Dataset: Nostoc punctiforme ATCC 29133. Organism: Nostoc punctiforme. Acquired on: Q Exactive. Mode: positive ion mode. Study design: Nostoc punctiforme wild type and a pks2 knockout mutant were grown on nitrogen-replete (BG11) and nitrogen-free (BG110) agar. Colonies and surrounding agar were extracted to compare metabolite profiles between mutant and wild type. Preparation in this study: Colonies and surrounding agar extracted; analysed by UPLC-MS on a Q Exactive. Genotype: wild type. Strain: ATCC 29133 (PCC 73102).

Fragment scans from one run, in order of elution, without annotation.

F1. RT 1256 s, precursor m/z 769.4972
(72.0816,15), (81.0705,1), (83.0864,1), (95.0863,2), (109.1013,1), (123.1170,1), (176.9921,2), (195.0032,100), (196.0069,2), (207.1857,1), (265.2526,1), (312.3631,2), (332.2921,2), (378.2969,2), (413.2668,1), (575.5039,11), (576.5084,4), (578.5257,2), (579.5267,4), (597.4847,5), (598.4889,2), (769.4991,2)

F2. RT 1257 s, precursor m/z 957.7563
(125.0214,23), (183.0808,9), (199.0762,10), (213.0919,24), (225.1292,22), (239.1093,9), (241.1231,9), (257.1180,25), (285.1488,10), (355.2639,53), (409.3098,21), (411.3260,28), (463.3626,9), (465.3735,35), (466.3757,19), (467.2078,12), (467.3532,21), (481.3687,34), (499.3782,100), (500.3806,22), (515.2635,34), (872.5004,11)

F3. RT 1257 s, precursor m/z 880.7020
(71.0864,3), (81.0706,2), (89.0602,16), (133.0861,9), (134.0895,2), (170.9490,2), (184.0743,3), (413.2682,15), (463.3578,3), (490.4059,4), (491.3790,4), (781.7202,3), (782.7361,100), (783.7386,63), (800.7462,80), (801.7490,39)

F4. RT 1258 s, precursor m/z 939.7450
(69.0456,5), (81.0319,25), (92.0492,7), (125.0212,47), (195.0035,4), (225.1282,35), (239.1068,4), (239.1456,4), (267.1747,4), (281.1896,4), (353.2484,16), (355.2641,55), (356.2647,6), (413.2661,7), (463.3584,100), (464.3618,26), (465.3756,6), (467.2049,6), (480.3547,12), (481.3688,58), (482.3711,18), (756.2495,5)

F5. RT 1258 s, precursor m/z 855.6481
(301.1418,2), (355.2657,1), (413.2664,27), (414.2701,8), (463.3580,16), (464.3611,25), (465.3736,100), (466.3766,28)

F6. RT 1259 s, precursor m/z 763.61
(67.0552,1), (69.0707,2), (81.0706,4), (83.0861,3), (95.0861,4), (97.1017,3), (101.0716,5), (109.1017,3), (111.1174,2), (121.1015,3), (123.1171,2), (135.1172,3), (137.1324,1), (149.1325,2), (184.0735,4), (237.2213,5), (265.2529,5), (311.2582,4), (339.2892,2), (393.2975,88), (394.3012,17), (575.5035,100)

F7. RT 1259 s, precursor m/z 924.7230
(69.0456,3), (89.0603,4), (133.0864,2), (184.0728,1), (306.2760,3), (325.2134,1), (334.3079,2), (355.2640,2), (463.3594,8), (464.3602,6), (465.3736,100), (466.3764,44), (467.2041,10), (467.3831,12), (481.3665,1), (533.3801,6), (534.3916,4), (535.4080,4), (826.7621,78), (827.7651,39), (844.7726,67), (845.7769,38)

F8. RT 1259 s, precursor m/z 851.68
(149.0236,2), (198.9743,3), (355.2648,1), (393.2975,100), (394.3014,19), (413.2647,6), (461.3428,17), (462.3462,6), (481.3658,1), (793.4925,3)

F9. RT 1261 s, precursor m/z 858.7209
(60.0453,19), (95.0862,5), (97.1016,5), (184.0733,8), (266.2842,20), (284.2949,100), (285.2986,14), (294.3147,5), (302.3055,36), (303.3093,7), (312.3261,30), (313.3302,5), (330.3368,11), (413.2665,17), (414.2670,5), (466.3759,8), (467.3799,14), (724.7307,7), (742.7438,41), (743.7464,25), (760.7531,28), (761.7580,13)

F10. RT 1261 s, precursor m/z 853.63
(92.0481,2), (393.2978,32), (394.3009,28), (395.3040,5), (413.2663,10), (414.2699,2), (461.3427,3), (462.3431,5), (463.3579,100), (464.3608,25), (756.7104,2), (774.7289,1), (794.5000,1)

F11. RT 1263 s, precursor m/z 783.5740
(92.0415,1), (146.9816,1), (281.1721,2), (301.1410,5), (393.2975,100), (394.3012,20), (413.2663,47), (414.2692,11)

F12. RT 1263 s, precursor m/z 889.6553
(89.0605,4), (92.0479,8), (184.0724,13), (199.0772,6), (257.1185,8), (301.1407,9), (311.2928,3), (355.2620,13), (395.2952,2), (411.3286,4), (413.2664,100), (414.2692,19), (427.2116,3), (463.3571,7), (465.3752,12), (467.2050,4), (467.3559,6), (471.2340,3), (499.3806,18), (500.3841,6), (515.2608,3), (559.2903,11)

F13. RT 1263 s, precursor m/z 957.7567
(81.0319,16), (125.0209,29), (199.0761,28), (213.0921,17), (225.1284,18), (227.1081,17), (239.1075,18), (241.1229,14), (255.1385,16), (257.1179,37), (355.2646,68), (356.2665,15), (409.3097,25), (411.3287,29), (465.3725,64), (466.3753,16), (467.3515,40), (481.3681,44), (499.3801,100), (500.3804,23), (515.2627,57), (516.2652,13)

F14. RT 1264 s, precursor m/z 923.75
(89.0603,6), (92.0408,2), (133.0862,3), (184.0739,3), (306.2773,1), (334.3085,1), (355.2646,1), (463.3588,14), (464.3617,15), (465.3737,100), (466.3767,22), (467.2049,3), (533.3877,3), (826.7626,54), (844.7724,51)

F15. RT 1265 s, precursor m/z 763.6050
(83.0863,1), (95.0862,2), (101.0714,2), (121.1015,1), (135.1169,1), (184.0735,1), (237.2217,2), (265.2526,1), (281.1742,1), (311.2577,1), (393.2976,100), (394.3011,19), (575.5037,33)

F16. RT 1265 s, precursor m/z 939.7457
(81.0319,32), (125.0212,44), (199.1122,4), (215.0710,4), (225.1283,39), (239.1076,5), (239.1435,8), (253.1595,5), (267.1747,4), (353.2482,13), (355.2643,56), (356.2646,5), (395.2958,4), (409.3099,12), (463.3583,100), (464.3580,28), (465.3712,4), (467.2058,5), (479.3513,4), (480.3560,5), (481.3693,52), (482.3703,6)

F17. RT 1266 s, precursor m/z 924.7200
(89.0606,2), (92.0483,2), (125.0212,1), (184.0733,2), (306.2766,2), (355.0755,1), (355.2642,3), (463.3592,7), (464.3623,8), (465.3737,100), (466.3763,42), (467.2049,16), (467.3845,12), (471.2358,2), (481.3694,1), (543.4814,1), (826.7617,66), (827.7659,38), (844.7728,58), (845.7758,36)

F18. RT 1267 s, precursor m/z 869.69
(81.0319,3), (92.0480,9), (184.0727,3), (199.0761,3), (257.1177,4), (296.3318,9), (355.2643,7), (393.2976,100), (394.3016,21), (397.3290,8), (411.3261,4), (413.2664,7), (414.2635,2), (427.2101,10), (465.3726,11), (466.3785,3), (467.3537,2), (479.3543,4), (499.3799,9), (537.3465,2), (605.0159,2), (749.4827,2)

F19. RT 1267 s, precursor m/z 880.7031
(70.0905,1), (89.0604,10), (92.0491,4), (142.1810,2), (198.9738,2), (290.0562,2), (393.2967,5), (397.3295,3), (463.3633,6), (467.2019,3), (782.7354,100), (783.7385,52), (794.4918,2), (800.7443,76), (801.7499,35)

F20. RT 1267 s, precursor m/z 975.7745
(199.0757,4), (241.1211,3), (257.1181,10), (312.3280,4), (312.3627,100), (313.3655,20), (355.2632,18), (409.3095,5), (411.3274,9), (465.3720,15), (466.3756,4), (467.2040,10), (467.3531,11), (471.2380,14), (499.3805,31), (500.3823,4), (515.2623,49), (516.2656,22), (517.2627,13), (533.3826,5), (571.3984,11), (572.4018,3)

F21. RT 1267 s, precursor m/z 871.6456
(69.0457,2), (81.0320,2), (123.0418,1), (125.0212,5), (184.0736,3), (225.1292,1), (296.3303,3), (297.3343,1), (298.3104,3), (301.1407,9), (355.2652,4), (393.2981,11), (394.2994,9), (395.3029,1), (397.3283,2), (413.2664,100), (414.2689,23), (427.2123,2), (467.2055,2), (481.3692,1), (500.3842,1), (501.3797,1)

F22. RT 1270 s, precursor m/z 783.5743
(92.0481,1), (146.9819,4), (184.0734,1), (195.0028,3), (281.1721,1), (301.1414,4), (311.2948,1), (312.3624,3), (393.2975,100), (394.3008,19), (413.2660,45), (414.2693,11), (467.2054,2), (599.5032,1)

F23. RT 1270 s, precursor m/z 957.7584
(125.0209,31), (199.0759,25), (213.0920,15), (225.1273,14), (227.1081,15), (241.1237,26), (255.1391,16), (257.1189,30), (271.1321,15), (353.2471,13), (355.2639,59), (409.3105,21), (411.3269,26), (465.3738,46), (466.3770,15), (467.2051,14), (467.3515,33), (481.3710,42), (499.3792,100), (500.3843,24), (515.2636,50), (516.2674,17)

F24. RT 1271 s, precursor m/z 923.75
(89.0603,6), (133.0861,3), (184.0737,3), (306.2781,1), (355.2631,1), (463.3581,18), (464.3611,18), (465.3735,100), (466.3764,26), (467.2054,1), (826.7621,65), (844.7733,62)

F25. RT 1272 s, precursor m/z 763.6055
(101.0712,1), (265.2524,1), (393.2975,100), (394.3009,20), (575.5035,21)

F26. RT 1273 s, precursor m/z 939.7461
(81.0319,27), (125.0212,40), (225.1283,31), (239.1075,4), (239.1435,6), (253.1597,4), (353.2494,15), (355.2630,46), (356.2664,5), (395.2957,4), (449.3424,4), (463.3581,100), (464.3608,18), (465.3739,11), (467.2042,4), (479.3497,5), (480.3515,5), (481.3121,5), (481.3693,56), (482.3698,14), (569.3785,5), (936.9568,4)

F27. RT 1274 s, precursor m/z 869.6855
(73.9050,2), (94.0409,2), (195.0829,3), (241.1220,2), (257.1187,3), (296.3319,9), (297.1859,2), (355.2623,8), (393.2974,100), (394.3000,23), (397.3299,21), (398.3353,3), (411.3268,3), (427.2108,4), (465.3718,3), (467.3506,3), (499.3797,16), (754.7722,3)

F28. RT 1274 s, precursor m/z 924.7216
(69.0455,2), (89.0603,2), (102.9223,1), (152.9752,1), (184.0734,2), (185.1180,1), (273.1998,1), (306.2780,1), (309.2778,2), (334.3100,2), (355.0723,2), (463.3591,11), (464.3611,6), (465.3736,100), (466.3760,40), (467.2101,8), (467.3881,14), (826.7617,96), (827.7648,53), (844.7731,92), (845.7762,49), (852.8845,1)

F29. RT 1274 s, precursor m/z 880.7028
(65.9687,2), (71.0864,3), (85.1018,2), (89.0604,12), (101.0716,4), (109.1019,3), (133.0863,3), (198.9744,2), (217.1110,2), (393.2986,3), (397.3300,4), (465.3682,3), (762.1449,2), (782.7360,100), (783.7397,58), (794.4942,3), (800.7455,72), (801.7510,42)

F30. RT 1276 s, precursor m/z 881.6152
(69.0454,1), (92.0401,2), (133.0858,1), (163.8140,1), (176.1007,1), (393.2978,2), (397.3284,2), (507.4695,1), (782.7366,33), (783.7396,23), (784.7457,6), (800.7479,22), (801.7522,17), (802.7509,4), (881.6174,100)
